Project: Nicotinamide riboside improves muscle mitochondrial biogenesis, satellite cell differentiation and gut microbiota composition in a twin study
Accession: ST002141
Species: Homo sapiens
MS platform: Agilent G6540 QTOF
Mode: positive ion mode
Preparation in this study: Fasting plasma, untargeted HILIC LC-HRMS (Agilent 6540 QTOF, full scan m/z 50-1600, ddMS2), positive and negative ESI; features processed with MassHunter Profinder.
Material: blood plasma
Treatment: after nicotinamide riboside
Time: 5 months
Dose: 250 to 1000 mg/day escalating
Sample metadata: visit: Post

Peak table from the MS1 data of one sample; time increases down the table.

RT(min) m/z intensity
1.82 675.676 4.6e2
1.82 277.196 4.0e2
1.83 111.091 4.9e2
1.83 808.586 4.8e2
1.83 172.097 4.7e2
1.84 226.083 1.8e3
1.84 497.424 1.1e3
1.84 243.205 6.2e2
1.84 157.133 6.1e2
1.84 344.228 4.8e2
1.84 806.563 4.6e2
1.84 783.572 4.3e2
1.85 134.117 1.3e3
1.85 322.288 7.0e2
1.85 283.175 5.9e2
1.85 150.127 4.5e2
1.86 585.476 6.4e2
1.86 605.389 5.8e2
1.86 142.122 5.3e2
1.87 109.076 7.6e2
1.87 500.274 7.3e2
1.87 122.054 6.5e2
1.87 346.132 5.1e2
1.87 223.217 4.5e2
1.87 510.355 4.4e2
1.88 227.174 1.7e3
1.88 664.457 1.4e3
1.88 265.117 1.3e3
1.88 145.133 1.1e3
1.88 171.149 5.2e2
1.88 372.274 4.9e2
1.88 710.206 4.5e2
1.88 199.179 4.3e2
1.89 100.050 8.1e2
1.89 90.935 5.4e2
1.89 287.170 5.1e2
1.90 139.050 6.3e2
1.90 181.072 6.2e2
1.90 199.129 6.1e2
1.90 59.060 5.6e2
